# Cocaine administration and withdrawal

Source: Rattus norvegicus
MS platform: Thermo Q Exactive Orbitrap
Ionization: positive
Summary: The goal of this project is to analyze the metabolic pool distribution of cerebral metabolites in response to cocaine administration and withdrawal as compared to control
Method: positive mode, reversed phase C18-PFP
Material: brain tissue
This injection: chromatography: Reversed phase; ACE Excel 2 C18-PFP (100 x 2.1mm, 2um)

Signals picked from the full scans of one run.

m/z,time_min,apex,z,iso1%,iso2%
147.1,3.97,1.5e5,-,-,-
95.9,3.98,3.2e5,-,-,-
366.3,4.01,1.2e6,1,23,3
555.5,4.01,2.7e5,-,-,-
186.1,4.04,2.2e5,-,-,-
577.5,4.04,1.7e5,-,-,-
599.4,4.08,1.6e5,-,-,-
600.1,4.08,1.3e5,-,-,-
621.5,4.11,2.0e5,1,19,-
139.2,4.12,3.4e5,1,10,-
212.1,4.13,6.2e5,-,-,-
195.2,4.13,2.5e5,-,-,-
213.0,4.13,1.8e5,1,22,-
846.2,4.13,1.6e5,-,-,-
211.4,4.13,1.6e5,-,-,-
643.5,4.14,1.4e5,-,-,-
426.3,4.16,1.3e5,1,31,11
449.8,4.17,1.8e5,1,13,-
96.1,4.19,3.9e5,-,-,-
464.4,4.20,1.5e5,1,17,-
939.4,4.20,2.5e5,1,38,27
933.6,4.20,1.9e5,1,44,-
928.0,4.20,1.5e5,1,15,16
95.6,4.20,1.5e5,-,-,-
479.2,4.22,1.8e5,-,-,-
870.1,4.23,1.4e5,-,-,-
999.5,4.24,2.7e5,-,-,-
493.9,4.25,2.3e5,-,-,-
508.6,4.27,2.3e5,-,-,-
916.9,4.28,1.5e5,-,-,-
972.3,4.29,5.0e5,-,-,-
978.1,4.29,3.3e5,1,62,-
977.5,4.29,2.9e5,-,-,-
523.2,4.29,2.5e5,-,-,-
966.5,4.30,4.7e5,1,29,-
971.8,4.30,3.3e5,-,-,-
973.6,4.30,1.3e5,1,77,-
198.1,4.31,1.9e5,-,-,-
181.1,4.32,3.5e5,-,-,-
537.9,4.32,2.7e5,-,-,-
552.6,4.34,2.7e5,-,-,-
394.3,4.34,1.9e5,1,29,11
95.5,4.35,1.8e5,-,-,-
567.3,4.36,2.8e5,-,-,-
581.9,4.37,2.7e5,-,-,-
96.8,4.38,2.4e6,1,3,-
596.7,4.39,2.9e5,-,-,-
920.4,4.39,2.1e5,1,36,-
611.2,4.41,1.4e5,1,29,-
625.9,4.43,1.4e5,-,-,-
96.0,4.44,5.2e5,-,-,-
640.6,4.44,1.7e5,-,-,-
976.6,4.44,1.3e5,-,-,-
977.0,4.45,2.1e5,-,-,-
982.1,4.45,1.8e5,1,33,-
798.2,4.49,1.8e5,-,-,-
256.2,4.50,3.1e5,-,-,-
797.9,4.50,1.7e5,1,33,-
803.6,4.50,1.6e5,1,37,-
809.2,4.50,1.3e5,-,-,-
242.0,4.51,2.1e6,1,13,6
225.2,4.51,9.9e5,-,-,-
256.7,4.51,2.3e5,-,-,-
227.1,4.52,3.6e5,1,17,-
210.2,4.52,1.3e5,-,-,-
226.1,4.53,1.0e6,-,-,-
209.2,4.53,4.1e5,-,-,-
199.2,4.53,3.8e5,1,22,-
322.2,4.54,5.1e5,1,20,5
573.0,4.55,1.3e5,1,24,25
408.3,4.60,1.5e6,1,25,5
95.5,4.70,2.2e5,-,-,-
256.0,4.73,6.5e5,1,13,7
239.2,4.73,2.4e5,1,15,-
158.2,4.75,6.1e5,1,13,-
396.0,4.76,3.5e5,1,14,-
279.2,4.80,2.9e5,1,18,-
974.8,4.84,1.8e5,1,21,-
942.3,4.84,1.5e5,1,30,-
920.7,4.84,1.6e5,-,-,-
926.6,4.85,1.3e5,-,-,-
225.3,4.88,5.3e5,1,19,-
374.8,4.93,2.3e5,-,-,-
95.9,4.95,3.3e5,-,-,-
209.2,4.97,6.9e5,1,14,4
468.1,4.99,5.2e5,1,24,-
473.4,4.99,1.4e5,1,15,-
96.0,5.02,1.8e5,-,-,-
195.1,5.05,1.4e5,-,-,-
330.0,5.07,3.0e5,1,26,-
335.2,5.07,1.5e5,1,22,-
217.0,5.08,1.7e5,-,-,-
306.2,5.08,8.1e6,1,17,2
289.1,5.08,1.4e6,1,15,3
311.3,5.08,7.7e5,1,16,-
145.1,5.08,1.9e5,-,-,-
334.0,5.08,1.9e5,-,-,-
288.4,5.09,2.9e5,-,-,-
196.8,5.11,1.3e5,-,-,-
165.0,5.11,1.3e5,-,-,-
341.9,5.11,3.6e5,1,29,-
540.1,5.11,3.5e5,1,34,7
325.0,5.11,2.1e5,-,-,-
198.9,5.11,1.9e5,-,-,-
277.8,5.14,2.2e5,1,25,-
246.1,5.14,1.8e5,1,21,-
229.2,5.14,1.3e5,1,25,-
260.0,5.15,2.2e5,1,18,-
324.4,5.16,1.5e6,1,23,4
346.3,5.16,1.8e5,1,34,-
332.1,5.18,5.5e5,1,22,-
337.3,5.18,3.3e5,1,22,-
612.2,5.19,1.6e5,-,-,-
284.0,5.24,1.8e5,1,26,-
378.2,5.26,1.4e7,1,21,3
361.1,5.26,4.4e6,1,21,3
383.3,5.26,2.2e6,1,24,3
360.4,5.26,7.4e5,-,-,-
329.9,5.26,3.6e5,1,18,-
461.3,5.26,1.5e5,1,36,-
313.1,5.26,1.3e5,-,-,-
289.0,5.26,1.5e5,-,-,-
334.1,5.28,4.9e5,1,29,6
279.1,5.28,3.9e5,1,18,7
339.3,5.28,2.0e5,-,-,-
271.9,5.28,1.9e5,1,25,-
102.2,5.28,3.6e5,-,-,-
186.2,5.32,1.4e5,-,-,-
290.1,5.34,2.2e5,1,25,10
87.1,5.34,4.5e5,-,-,-
206.2,5.34,1.3e5,-,-,-
550.7,5.34,1.3e5,-,-,-
450.2,5.38,1.9e7,1,25,5
433.1,5.38,6.2e6,1,23,4
455.4,5.38,4.5e6,1,25,2
492.0,5.38,2.5e5,1,29,-
236.5,5.38,1.7e5,-,-,-
533.4,5.38,1.6e5,1,37,-
244.2,5.38,1.4e5,-,-,-
102.2,5.43,3.5e5,-,-,-
318.2,5.43,1.3e5,1,25,-
394.2,5.47,3.0e5,1,25,-
520.4,5.47,1.5e5,-,-,-
399.4,5.47,1.3e5,1,27,-
478.3,5.47,1.3e5,1,35,-
522.3,5.49,1.6e7,1,30,6
527.5,5.49,4.2e6,1,27,6
505.2,5.49,3.8e6,1,25,5
504.5,5.49,4.8e5,-,-,-
281.3,5.49,1.6e5,-,-,-
264.4,5.49,1.3e5,-,-,-
605.5,5.49,1.3e5,1,53,-
564.1,5.49,1.9e5,1,39,29
370.2,5.50,3.3e5,1,28,-
346.1,5.53,2.4e5,1,26,-
396.2,5.56,6.3e5,1,21,4
401.4,5.56,2.2e5,1,30,14
594.3,5.58,1.4e7,1,30,8
599.6,5.58,3.2e6,1,35,6
577.2,5.58,2.4e6,1,32,6
480.3,5.58,2.9e5,1,26,10
320.2,5.58,2.7e5,1,18,-
325.3,5.58,1.6e5,-,-,-
502.4,5.58,1.4e5,1,35,-
308.5,5.58,1.4e5,-,-,-
372.2,5.58,5.2e5,1,26,-
576.6,5.58,2.8e5,-,-,-
377.4,5.58,1.7e5,-,-,-
671.6,5.67,1.5e6,1,42,10
666.4,5.67,5.0e6,1,36,10
649.3,5.67,5.7e5,1,34,8
348.2,5.68,3.3e5,1,24,-
353.4,5.68,1.5e5,1,37,-
322.2,5.69,1.6e5,1,23,-
327.3,5.69,1.5e5,1,19,-
734.8,5.71,1.9e5,-,-,-
374.1,5.71,1.3e6,1,23,5
379.4,5.71,4.4e5,1,21,-
357.2,5.71,1.6e5,1,25,-
160.9,5.75,1.8e5,-,-,-
738.4,5.76,1.5e6,1,47,12
378.3,5.76,3.4e5,-,-,-
743.7,5.76,2.9e5,1,48,16
721.3,5.76,1.6e5,1,31,12
608.4,5.85,1.3e5,-,-,-
810.4,5.86,2.4e5,1,48,16
414.3,5.86,2.1e5,-,-,-
391.1,5.89,2.6e5,1,24,-
413.4,5.89,1.8e5,-,-,-
738.8,5.90,3.7e5,1,32,9
381.4,5.90,2.6e5,1,23,11
388.1,5.90,2.1e5,1,34,18
376.1,5.91,8.0e5,1,24,-
811.0,5.98,4.1e6,1,44,12
417.4,5.98,4.8e5,1,27,-
810.0,5.98,4.8e5,-,-,-
454.0,5.98,2.6e5,1,43,9
805.2,5.99,1.1e7,-,-,-
395.1,5.99,6.3e6,1,25,4
810.3,5.99,4.4e5,-,-,-
